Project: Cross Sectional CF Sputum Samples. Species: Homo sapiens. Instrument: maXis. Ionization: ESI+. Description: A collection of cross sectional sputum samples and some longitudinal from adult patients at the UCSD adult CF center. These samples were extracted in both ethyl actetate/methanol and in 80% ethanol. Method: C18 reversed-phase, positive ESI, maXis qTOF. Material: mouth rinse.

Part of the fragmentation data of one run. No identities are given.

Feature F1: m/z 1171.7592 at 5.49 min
ions <- data.frame(mz = c(756.548, 754.537, 760.583, 757.547, 755.540, 758.557, 761.592, 437.184, 782.229, 363.253, 438.191, 184.057, 778.536, 761.689, 751.655, 416.201, 264.256, 545.354, 584.129, 699.489, 761.936, 695.458, 757.648, 731.850, 725.609, 741.519, 762.309, 766.563, 782.573, 1131.243, 146.951, 727.286, 745.188, 1095.538, 573.502, 724.699),
  rel = c(100, 51, 49, 44, 40, 20, 15, 15, 14, 13, 12, 12, 11, 11, 11, 11, 10, 9, 9, 9, 9, 9, 9, 9, 9, 8, 8, 8, 8, 8, 8, 8, 8, 8, 8, 8))

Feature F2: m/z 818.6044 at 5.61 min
ions <- data.frame(mz = c(184.049, 818.599, 146.954, 757.514, 725.544, 357.675, 353.200, 783.625, 760.540, 274.120, 282.263, 759.529, 421.191, 437.196, 760.592, 537.320, 713.329, 186.057, 200.083, 140.041, 627.000, 629.536, 635.542, 782.580, 339.269, 365.099, 193.083, 387.168, 503.279, 614.553, 263.217, 498.235, 549.326, 816.688, 515.433, 709.544),
  rel = c(100, 20, 12, 11, 10, 9, 8, 8, 8, 7, 7, 7, 7, 6, 6, 6, 6, 6, 6, 6, 6, 6, 6, 6, 6, 6, 6, 6, 6, 6, 5, 5, 5, 5, 5, 5))

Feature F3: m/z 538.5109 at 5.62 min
ions <- data.frame(mz = c(264.252, 262.239, 265.257, 252.255, 263.236, 149.106, 536.574, 157.074, 282.260, 482.070, 95.049, 280.247, 198.102, 141.923, 264.205, 293.152, 107.051, 437.204, 496.271, 263.081, 191.025, 267.804, 378.080, 136.046, 148.025, 96.041, 159.091, 257.245, 319.183, 236.230, 256.251, 452.888, 491.195, 263.962, 184.053, 253.262),
  rel = c(100, 36, 30, 21, 19, 17, 15, 15, 15, 15, 14, 14, 14, 13, 12, 12, 12, 12, 12, 12, 11, 11, 11, 11, 11, 11, 11, 11, 11, 10, 10, 10, 10, 10, 10, 9))

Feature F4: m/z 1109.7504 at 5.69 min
ions <- data.frame(mz = c(725.553, 726.557, 184.052, 782.565, 727.560, 728.538, 666.471, 754.530, 757.537, 756.549, 728.575, 724.522, 725.673, 728.519, 729.544, 703.599, 667.480, 783.560, 766.546, 780.117, 129.003, 691.496, 1107.499, 691.089, 760.624, 783.628, 758.553, 509.856, 520.505, 527.741, 727.693, 728.986, 755.515, 570.236, 723.575, 786.527),
  rel = c(100, 55, 30, 24, 21, 18, 14, 12, 12, 12, 11, 10, 10, 10, 9, 9, 9, 9, 9, 9, 8, 8, 8, 8, 8, 8, 7, 7, 7, 7, 7, 7, 7, 7, 7, 7))

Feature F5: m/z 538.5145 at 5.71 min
ions <- data.frame(mz = c(264.252, 265.253, 282.266, 252.253, 242.264, 82.027, 438.185, 283.267, 303.158, 478.349, 185.975, 198.968, 450.294, 262.226, 319.211, 238.192, 314.198, 282.313, 493.118, 134.041, 314.995, 504.345, 536.559, 243.130, 339.207, 264.211, 284.281, 478.305, 214.088, 236.214, 140.039, 267.105, 503.493, 520.518, 293.070, 265.836),
  rel = c(100, 36, 24, 23, 20, 14, 14, 13, 12, 12, 12, 11, 11, 10, 10, 10, 10, 10, 10, 9, 9, 9, 9, 9, 9, 8, 8, 8, 8, 7, 7, 6, 6, 6, 5, 5))

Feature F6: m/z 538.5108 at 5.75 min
ions <- data.frame(mz = c(264.252, 282.263, 252.247, 254.231, 252.279, 265.259, 197.088, 283.146, 303.050, 141.045, 236.065, 371.433, 235.131, 251.112, 177.917, 253.021, 327.059, 88.043, 135.090, 407.177, 536.587, 162.992, 223.106, 262.237, 125.066, 517.050, 266.263, 506.334, 520.518, 221.207, 502.503, 236.948, 283.266, 495.204, 422.269, 476.026),
  rel = c(100, 23, 21, 11, 11, 11, 9, 8, 8, 8, 8, 8, 7, 7, 7, 7, 7, 7, 7, 7, 7, 6, 6, 6, 6, 6, 6, 6, 6, 5, 5, 5, 5, 5, 5, 5))

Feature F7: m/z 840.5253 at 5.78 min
ions <- data.frame(mz = c(184.049, 782.562, 783.556, 725.548, 504.332, 666.468, 784.562, 726.561, 185.056, 786.593, 757.568, 723.496, 129.071, 146.953, 506.346, 86.060, 545.492, 632.937, 162.926, 354.283, 433.230, 561.492, 723.580, 727.612, 697.463, 778.523, 405.246, 705.429, 359.014, 667.487, 741.537, 339.093, 651.528, 652.526, 109.070, 452.367),
  rel = c(100, 40, 25, 22, 19, 18, 16, 16, 14, 14, 13, 13, 13, 13, 13, 12, 12, 12, 12, 12, 12, 12, 12, 11, 11, 11, 11, 11, 11, 11, 11, 10, 10, 10, 10, 10))

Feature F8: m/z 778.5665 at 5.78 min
ions <- data.frame(mz = c(184.050, 146.954, 599.500, 723.487, 577.516, 725.553, 185.051, 339.277, 387.285, 247.224, 724.480, 418.305, 361.262, 362.265, 265.233, 117.033, 597.513, 774.610, 97.028, 166.793, 86.058, 504.344, 69.964, 140.039, 666.476, 121.067, 690.242, 189.145, 241.174, 502.481, 203.154, 409.833, 312.888, 578.506, 638.551, 123.011),
  rel = c(100, 56, 55, 27, 25, 15, 13, 12, 11, 10, 10, 10, 9, 8, 8, 8, 8, 8, 7, 7, 7, 7, 7, 7, 7, 6, 6, 6, 6, 6, 6, 6, 6, 6, 6, 6))

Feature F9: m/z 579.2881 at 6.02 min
ions <- data.frame(mz = c(301.127, 302.132, 319.138, 242.179, 230.117, 302.176, 150.003, 391.317, 206.064, 262.047, 495.089, 302.101, 542.100, 208.092, 444.357, 397.278, 201.159, 303.131, 275.105, 346.984, 223.089, 405.146, 157.949, 99.102, 332.086, 577.278, 337.090, 109.064, 258.129, 264.253, 477.315, 490.354, 541.114, 302.954, 427.174, 511.608),
  rel = c(100, 23, 15, 11, 11, 11, 10, 10, 9, 9, 9, 8, 8, 8, 8, 8, 8, 8, 7, 7, 7, 7, 6, 6, 6, 6, 6, 6, 6, 6, 5, 5, 5, 4, 4, 4))

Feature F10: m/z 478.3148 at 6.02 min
ions <- data.frame(mz = c(478.315, 434.248, 449.278, 362.246, 433.231, 126.988, 146.989, 346.196, 183.120, 305.923, 243.121, 147.083, 203.021, 149.103, 450.284, 476.303, 131.053, 335.148, 243.003, 451.273, 116.976, 209.040, 286.878, 227.047, 323.155, 312.091, 347.669, 337.200, 293.186, 329.173, 341.292, 476.460, 151.062, 376.196, 448.267, 474.868),
  rel = c(100, 15, 7, 5, 4, 4, 4, 4, 3, 3, 3, 3, 3, 3, 3, 3, 3, 3, 3, 3, 3, 3, 3, 3, 3, 3, 3, 3, 2, 2, 2, 2, 2, 2, 2, 2))

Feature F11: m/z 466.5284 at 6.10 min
ions <- data.frame(mz = c(466.528, 133.055, 463.289, 89.022, 283.157, 134.055, 242.262, 319.233, 320.951, 464.298, 239.126, 243.233, 294.303, 337.152, 225.071, 243.264, 214.188, 227.253, 265.156, 464.486, 264.140, 214.237, 419.159),
  rel = c(100, 12, 10, 8, 7, 6, 6, 6, 5, 5, 5, 5, 5, 5, 4, 4, 4, 4, 3, 3, 3, 3, 3))

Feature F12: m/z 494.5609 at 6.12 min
ions <- data.frame(mz = c(494.560, 133.058, 214.237, 488.855, 215.873, 124.964, 195.100, 342.349, 167.063, 89.026, 90.029, 444.102, 177.088, 238.085, 271.306, 493.022, 349.187, 469.784, 414.321, 490.764, 491.703, 478.493, 296.319, 336.215, 463.458, 437.200),
  rel = c(100, 14, 8, 8, 8, 7, 7, 7, 7, 6, 6, 6, 6, 6, 5, 5, 5, 5, 4, 4, 4, 4, 4, 4, 4, 3))

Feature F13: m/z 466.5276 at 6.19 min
ions <- data.frame(mz = c(466.526, 223.031, 258.998, 192.140, 295.075, 447.161, 464.328, 73.962, 363.140, 194.010, 214.229, 231.182, 316.822, 146.992, 385.289, 391.172, 147.095, 279.096, 243.155, 243.276, 267.154, 270.299, 133.055, 142.051, 180.026, 432.354, 214.153, 385.792, 85.059, 298.153, 325.368, 405.235, 213.031, 214.202, 286.996, 116.016),
  rel = c(100, 16, 14, 8, 8, 8, 7, 7, 6, 6, 6, 6, 6, 6, 6, 6, 6, 6, 6, 6, 6, 6, 5, 5, 5, 5, 5, 5, 5, 5, 5, 5, 5, 5, 5, 5))

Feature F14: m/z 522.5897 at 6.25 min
ions <- data.frame(mz = c(522.588, 264.255, 271.162, 396.343, 133.069, 311.150, 339.269, 153.028, 133.053, 494.041, 265.256, 331.196, 381.202, 223.041, 217.899, 520.495, 85.057, 463.137, 200.043, 230.088, 341.293, 270.308, 477.228, 374.339, 420.058, 520.564, 507.359, 520.600, 256.248, 340.273, 341.022, 75.913, 378.745, 271.303),
  rel = c(100, 7, 7, 6, 6, 6, 6, 6, 6, 6, 5, 5, 5, 5, 5, 5, 5, 5, 5, 5, 4, 4, 4, 4, 4, 4, 3, 3, 3, 3, 3, 3, 3, 2))

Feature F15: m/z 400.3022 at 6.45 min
ions <- data.frame(mz = c(400.306, 184.050, 86.062, 312.291, 265.246, 397.294, 116.074, 102.057, 190.959, 344.150, 234.875, 138.980, 165.881, 184.179, 311.291, 117.961, 133.073, 217.082, 397.425, 98.947, 272.276, 398.385, 278.117, 104.072, 185.055, 224.085, 380.314, 93.052, 308.097, 337.185, 305.134, 365.283, 243.841, 272.969),
  rel = c(100, 89, 64, 64, 57, 57, 56, 52, 51, 51, 50, 47, 46, 46, 46, 45, 45, 45, 44, 43, 43, 40, 36, 35, 34, 33, 32, 29, 29, 27, 26, 26, 24, 19))

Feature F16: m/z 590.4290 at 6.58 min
ions <- data.frame(mz = c(590.427, 137.022, 88.037, 303.140, 211.054, 588.338, 588.544, 382.212, 184.052, 199.007, 531.370, 586.365, 393.207, 377.828, 536.780, 387.046, 561.680, 587.150, 587.550, 328.246, 361.172, 177.090, 241.088, 370.159, 195.103, 551.872, 445.838, 545.358, 161.066, 236.230, 310.285, 322.823, 588.600, 305.221, 527.093, 584.681),
  rel = c(100, 11, 11, 11, 10, 10, 10, 10, 9, 9, 9, 9, 9, 8, 8, 8, 8, 8, 8, 8, 8, 7, 7, 7, 7, 7, 7, 7, 7, 6, 6, 6, 6, 6, 6, 6))

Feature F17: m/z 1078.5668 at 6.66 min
ions <- data.frame(mz = c(531.269, 413.314, 532.271, 263.112, 119.054, 397.193, 553.247, 669.334, 548.295, 133.038, 703.563, 725.543, 637.311, 184.047, 659.273, 422.438, 533.281, 441.298, 550.623, 185.049, 414.326, 308.106, 393.058, 173.079, 754.542, 288.855, 534.282, 670.333, 217.110, 789.603, 279.110, 392.325, 808.588, 756.557, 271.208, 415.330),
  rel = c(100, 30, 28, 19, 18, 18, 18, 15, 13, 12, 12, 12, 11, 11, 10, 9, 9, 9, 9, 8, 8, 8, 8, 8, 8, 8, 7, 7, 7, 7, 7, 7, 7, 7, 7, 7))

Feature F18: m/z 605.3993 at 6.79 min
ions <- data.frame(mz = c(605.398, 545.371, 225.056, 189.022, 433.256, 545.417, 493.271, 64.884, 299.174, 209.049, 349.355, 208.052, 459.313, 177.038, 207.018, 285.748, 299.129, 133.035, 207.044, 276.122, 191.031, 119.052, 490.329, 161.032, 197.061, 165.027, 205.061, 413.262, 494.175, 325.279, 223.083, 602.072, 310.836, 364.134, 322.114, 493.322),
  rel = c(100, 41, 38, 21, 21, 18, 16, 15, 15, 14, 13, 13, 13, 12, 12, 12, 12, 11, 11, 11, 11, 11, 11, 10, 10, 10, 10, 10, 10, 10, 10, 10, 10, 10, 10, 10))

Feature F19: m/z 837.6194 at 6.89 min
ions <- data.frame(mz = c(184.050, 146.955, 775.525, 185.051, 833.584, 86.059, 87.005, 98.947, 651.533, 466.520, 782.562, 818.600, 783.555, 834.600, 319.262, 835.604, 203.129, 776.516, 245.019, 89.020, 50.017, 653.537, 654.542, 125.986, 109.064, 309.162, 629.533, 161.796, 172.117, 193.878, 298.091, 549.332, 552.346, 652.529, 93.035, 140.991),
  rel = c(100, 15, 12, 10, 10, 8, 8, 7, 6, 5, 5, 5, 5, 5, 5, 5, 5, 5, 5, 4, 4, 4, 4, 4, 4, 4, 4, 4, 4, 4, 4, 4, 4, 4, 4, 4))

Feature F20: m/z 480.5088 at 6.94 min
ions <- data.frame(mz = c(480.507, 130.092, 256.245, 400.928, 88.030, 256.285, 260.999, 477.429, 227.077, 288.011, 374.325, 228.211, 254.263, 298.287, 236.212, 354.868, 234.242, 392.684, 478.532, 340.336, 133.055, 367.220, 340.857, 464.529, 201.069, 263.230, 343.225, 439.790, 172.143, 229.221, 158.124, 439.135, 462.488, 257.242, 301.040, 435.348),
  rel = c(100, 10, 10, 9, 9, 9, 8, 8, 8, 8, 8, 8, 8, 8, 8, 8, 7, 7, 7, 7, 7, 7, 7, 6, 6, 6, 6, 6, 6, 5, 5, 5, 5, 5, 5, 5))

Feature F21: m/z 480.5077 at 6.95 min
ions <- data.frame(mz = c(480.505, 111.035, 256.244, 459.133, 410.128, 440.119, 257.252, 226.236, 326.290, 445.431, 149.016, 366.055, 297.292, 478.538, 138.104, 180.029, 399.743, 477.520, 154.078, 241.132, 394.399, 464.495, 285.281, 228.211, 239.093, 296.141, 242.263, 411.151, 172.112, 446.304, 335.840, 388.186),
  rel = c(100, 17, 15, 14, 14, 13, 13, 13, 12, 11, 11, 11, 10, 10, 10, 10, 10, 9, 9, 9, 9, 7, 7, 7, 7, 7, 6, 6, 6, 6, 6, 5))

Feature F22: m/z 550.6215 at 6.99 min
ions <- data.frame(mz = c(550.627, 271.301, 454.490, 119.052, 490.496, 379.222, 530.774, 98.057, 187.043, 341.206, 270.264, 323.160, 328.182, 200.064, 270.302, 322.162, 315.282, 276.099, 548.606, 309.266, 378.220, 79.009, 183.215, 451.456, 286.138, 306.118, 457.385, 294.116, 531.727, 266.138, 360.203, 220.124, 135.084, 305.142, 484.028, 258.158),
  rel = c(100, 15, 14, 14, 13, 13, 12, 12, 12, 12, 11, 11, 11, 11, 11, 11, 11, 10, 10, 10, 10, 10, 10, 10, 10, 10, 10, 9, 9, 9, 9, 9, 9, 9, 9, 8))

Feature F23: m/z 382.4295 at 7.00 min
ions <- data.frame(mz = c(382.429, 159.094, 214.236, 89.022, 295.338, 195.056, 186.198, 109.066, 280.120, 233.084, 324.297, 212.133, 212.941, 242.269, 198.108, 215.225, 121.065, 379.903, 296.107, 181.199),
  rel = c(100, 16, 14, 12, 12, 11, 11, 11, 11, 10, 10, 10, 10, 10, 10, 8, 8, 7, 7, 5))

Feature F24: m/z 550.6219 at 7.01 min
ions <- data.frame(mz = c(550.623, 270.307, 95.048, 322.213, 270.272, 340.699, 297.309, 298.331, 286.299, 504.538, 212.005, 332.206, 527.107, 184.979, 314.188, 327.272, 88.039, 204.054, 339.167, 508.520, 532.543, 192.984, 269.084, 333.055, 420.309, 355.059, 325.322, 367.368, 548.598, 469.185, 284.996, 296.240, 494.554, 414.896, 371.101, 223.044),
  rel = c(100, 18, 17, 16, 16, 16, 15, 15, 14, 14, 13, 13, 13, 12, 12, 11, 11, 11, 11, 11, 11, 10, 10, 10, 10, 10, 9, 9, 9, 9, 9, 9, 9, 9, 8, 8))

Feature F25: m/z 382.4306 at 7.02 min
ions <- data.frame(mz = c(382.430, 371.878, 240.253, 142.048, 257.287, 85.061, 256.761, 378.447, 154.100, 255.059, 186.199, 328.308, 212.208, 324.316, 270.302, 158.163, 378.819, 354.146, 380.314, 102.878, 214.234, 380.391, 193.067),
  rel = c(100, 9, 8, 8, 8, 7, 7, 7, 7, 6, 6, 6, 6, 6, 5, 5, 5, 4, 4, 4, 4, 4, 3))

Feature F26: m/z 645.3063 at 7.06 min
ions <- data.frame(mz = c(645.304, 643.287, 257.229, 384.236, 77.000, 439.131, 568.416, 211.042, 323.209, 311.277, 116.918, 474.046, 502.994, 214.147, 264.257, 190.147, 242.115, 262.240, 369.180, 585.403, 184.055, 296.226, 353.174, 166.083, 283.240, 643.373, 184.190, 284.278, 165.009, 401.908, 232.978, 392.321, 456.292, 177.104, 522.589, 546.901),
  rel = c(100, 25, 13, 13, 11, 11, 11, 11, 11, 11, 11, 10, 10, 10, 10, 10, 10, 10, 10, 10, 9, 9, 9, 9, 9, 9, 9, 9, 9, 9, 8, 8, 8, 8, 8, 8))

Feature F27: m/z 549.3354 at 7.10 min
ions <- data.frame(mz = c(225.055, 167.046, 534.545, 179.043, 547.372, 546.383, 439.214, 207.040, 183.043, 546.589, 109.068, 281.118, 263.246, 299.332, 137.074, 217.096, 95.011, 119.054, 109.033, 101.041, 105.037, 162.039, 185.057, 203.072, 180.066, 306.264, 269.087, 270.310, 379.189, 465.219, 225.970, 250.149, 275.105, 315.232, 186.054, 280.153),
  rel = c(100, 81, 76, 73, 64, 63, 60, 56, 55, 52, 50, 49, 48, 48, 47, 47, 46, 44, 43, 42, 42, 42, 42, 42, 42, 42, 40, 40, 40, 40, 39, 39, 39, 39, 38, 38))

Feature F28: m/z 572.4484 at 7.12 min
ions <- data.frame(mz = c(270.264, 572.450, 271.266, 267.274, 169.028, 88.040, 233.081, 253.804, 510.099, 241.259, 81.030, 412.348, 119.058, 193.026, 197.116, 102.057, 241.049, 447.313, 177.098, 149.889, 226.239, 253.092, 279.236, 221.110, 390.245, 371.227, 269.760, 311.288, 277.054, 283.160, 272.270, 476.833),
  rel = c(100, 45, 36, 7, 7, 7, 7, 7, 7, 6, 6, 6, 6, 6, 6, 5, 5, 5, 5, 5, 5, 5, 5, 5, 5, 5, 5, 5, 4, 4, 4, 4))

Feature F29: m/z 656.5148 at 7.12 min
ions <- data.frame(mz = c(225.056, 133.055, 207.042, 226.058, 243.070, 89.026, 337.188, 132.869, 161.036, 653.442, 179.043, 334.162, 525.169, 109.066, 177.081, 290.174, 180.122, 225.976, 590.479, 189.045, 269.218, 153.053, 307.187, 311.281, 117.040, 193.952, 264.105, 127.071, 362.337, 478.367, 227.071, 327.077, 228.064, 265.114, 225.196, 280.147),
  rel = c(100, 35, 14, 13, 13, 12, 12, 11, 11, 11, 10, 10, 10, 10, 10, 10, 9, 9, 9, 9, 9, 9, 9, 9, 9, 9, 9, 8, 8, 8, 8, 8, 8, 8, 8, 8))

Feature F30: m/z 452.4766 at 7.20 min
ions <- data.frame(mz = c(452.478, 228.212, 128.007, 111.010, 167.076, 210.211, 408.446, 270.298, 340.343, 95.050, 116.075, 355.404, 315.394, 187.018, 188.017, 450.480, 436.493, 177.064, 428.362, 188.039, 223.071, 350.370, 214.231, 409.455, 266.257, 269.293, 227.235, 315.147, 450.206, 293.097, 286.101, 203.792, 257.252, 450.868, 242.235, 334.151),
  rel = c(100, 21, 12, 11, 10, 10, 10, 9, 9, 8, 8, 8, 8, 7, 7, 7, 7, 7, 7, 7, 7, 7, 6, 6, 6, 6, 6, 6, 6, 5, 5, 5, 5, 5, 5, 4))

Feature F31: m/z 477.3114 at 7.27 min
ions <- data.frame(mz = c(477.310, 365.178, 366.189, 153.027, 256.283, 256.250, 307.103, 261.999, 174.996, 235.034, 291.101, 100.043, 149.108, 228.213, 363.153, 474.479, 292.108, 111.084, 228.259, 270.312, 338.329, 437.520, 475.300, 278.280, 431.425, 281.059, 214.231, 251.030, 459.367, 308.278, 460.438, 154.036, 305.162, 107.012, 148.115, 404.187),
  rel = c(100, 48, 41, 39, 38, 36, 28, 28, 26, 26, 26, 25, 21, 21, 20, 20, 20, 19, 19, 19, 19, 19, 19, 18, 18, 17, 17, 17, 17, 16, 16, 16, 16, 15, 15, 15))

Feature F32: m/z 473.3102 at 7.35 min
ions <- data.frame(mz = c(361.181, 305.118, 249.052, 417.245, 306.121, 362.186, 250.051, 153.025, 173.013, 418.254, 125.028, 171.041, 363.179, 127.082, 212.094, 364.162, 173.031, 124.049, 251.061, 97.069, 147.089, 155.084, 361.007, 183.097, 347.165, 71.917, 204.227, 157.098, 291.092, 138.097, 189.779, 263.229, 148.090, 233.014, 245.249, 286.245),
  rel = c(100, 67, 30, 26, 22, 20, 12, 10, 9, 9, 8, 7, 6, 6, 5, 5, 5, 5, 5, 5, 5, 5, 5, 4, 4, 4, 4, 4, 4, 4, 4, 4, 4, 4, 4, 4))

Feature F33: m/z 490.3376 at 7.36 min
ions <- data.frame(mz = c(361.182, 305.116, 417.245, 362.184, 418.252, 249.048, 306.119, 473.310, 474.318, 363.187, 250.053, 307.122, 270.297, 419.251, 173.013),
  rel = c(100, 41, 31, 26, 14, 13, 10, 9, 6, 5, 4, 3, 3, 3, 2))

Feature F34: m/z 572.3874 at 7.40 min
ions <- data.frame(mz = c(572.387, 266.123, 248.110, 249.113, 460.259, 512.363, 400.237, 175.084, 317.160, 202.102, 401.241, 288.101, 220.113, 348.122, 461.264, 230.100, 267.123, 270.262, 102.031, 193.122, 83.095, 196.042, 147.091, 349.143, 221.119, 570.521, 529.423, 121.041, 255.742, 231.097, 91.020, 107.028, 131.890, 292.141, 357.254, 105.036),
  rel = c(100, 27, 27, 23, 23, 21, 20, 12, 12, 12, 11, 11, 10, 10, 10, 9, 8, 8, 6, 6, 6, 6, 6, 6, 5, 5, 5, 5, 5, 5, 5, 5, 5, 5, 5, 5))

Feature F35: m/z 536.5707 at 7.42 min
ions <- data.frame(mz = c(536.571, 534.580, 282.266, 264.253, 133.059, 262.239, 299.052, 504.091, 256.245, 424.171, 350.366, 275.180, 270.877, 282.301, 373.793, 149.028, 281.272, 295.303, 285.286, 533.208, 345.168, 517.353, 416.014, 489.127, 120.049, 123.086, 283.035, 359.018, 299.300, 402.039, 270.305, 326.919, 495.297, 513.296, 458.328, 529.478),
  rel = c(100, 11, 10, 7, 6, 6, 5, 5, 5, 5, 5, 5, 5, 5, 5, 4, 4, 4, 4, 4, 4, 4, 4, 4, 4, 4, 4, 4, 4, 4, 3, 3, 3, 3, 3, 3))

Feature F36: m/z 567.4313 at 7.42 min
ions <- data.frame(mz = c(248.110, 266.122, 282.265, 220.109, 202.100, 310.298, 311.296, 249.116, 175.086, 133.057, 221.097, 564.606, 299.292, 309.310, 267.124, 283.296, 173.055, 68.024, 142.096, 193.103, 281.282, 153.048, 230.097, 239.114, 282.333, 107.012, 202.134, 243.943, 280.749, 124.052, 231.097, 565.393, 408.353, 158.039, 280.206, 175.109),
  rel = c(100, 40, 35, 23, 23, 21, 17, 17, 15, 14, 13, 13, 12, 11, 10, 10, 10, 9, 9, 9, 9, 9, 9, 9, 9, 9, 9, 9, 9, 9, 9, 9, 8, 8, 8, 8))

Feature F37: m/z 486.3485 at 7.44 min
ions <- data.frame(mz = c(486.350, 374.217, 375.220, 147.095, 483.553, 167.096, 149.094, 248.228, 483.498, 124.908, 177.085, 248.137, 279.149, 95.056, 307.305, 195.103, 244.077, 417.246, 201.057, 249.046, 321.109, 237.138, 262.083, 200.097, 378.331, 483.380, 129.087, 468.341, 374.259, 377.177, 236.049, 286.181, 483.292, 262.054, 473.306, 181.063),
  rel = c(100, 54, 19, 18, 18, 16, 15, 15, 14, 14, 13, 13, 13, 13, 13, 13, 12, 12, 12, 12, 12, 11, 10, 10, 10, 10, 9, 9, 9, 9, 9, 9, 9, 9, 8, 8))

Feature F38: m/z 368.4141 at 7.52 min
ions <- data.frame(mz = c(368.415, 95.052, 230.970, 107.057, 133.071, 99.011, 105.036, 96.057, 147.090, 131.053, 195.039, 297.312, 324.318, 196.179, 119.049, 236.123, 276.290, 148.088, 279.073, 278.150, 366.394, 93.033, 177.069, 249.841, 260.223, 187.124, 252.090, 281.212, 314.209, 282.140, 252.131, 114.077, 352.352, 328.701, 145.074, 184.776),
  rel = c(100, 5, 5, 5, 5, 5, 5, 4, 4, 4, 4, 4, 4, 4, 4, 4, 4, 4, 4, 4, 4, 3, 3, 3, 3, 3, 3, 3, 3, 3, 3, 3, 3, 2, 2, 2))

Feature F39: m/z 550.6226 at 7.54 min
ions <- data.frame(mz = c(550.626, 270.304, 89.028, 453.913, 187.124, 135.074, 201.111, 311.291, 296.272, 299.050, 347.203, 297.285, 421.241, 355.063, 250.237, 534.582, 231.790, 298.334, 534.545, 149.072, 548.601, 184.865, 329.292, 262.234, 268.283, 299.335, 317.084, 520.002, 545.563, 548.646, 284.282, 108.018, 474.358, 153.031, 256.248, 292.064),
  rel = c(100, 18, 14, 13, 12, 11, 11, 11, 11, 10, 10, 10, 9, 9, 9, 9, 9, 9, 9, 8, 8, 8, 8, 8, 8, 8, 8, 8, 8, 8, 7, 7, 7, 7, 7, 7))

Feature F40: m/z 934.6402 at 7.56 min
ions <- data.frame(mz = c(637.298, 527.297, 581.236, 471.231, 675.343, 693.364, 638.302, 694.360, 528.300, 415.170, 749.419, 806.496, 581.289, 583.361, 529.306, 750.426, 731.412, 620.301, 641.435, 584.373, 472.234, 582.245, 749.503, 808.580, 184.052, 733.434, 732.413, 676.348, 473.233, 787.471, 121.069, 735.531, 639.423, 261.199, 792.584, 783.568),
  rel = c(100, 92, 84, 80, 60, 57, 54, 53, 50, 46, 43, 38, 36, 29, 28, 28, 26, 26, 23, 23, 23, 23, 22, 21, 21, 20, 19, 18, 17, 17, 17, 17, 17, 16, 16, 16))
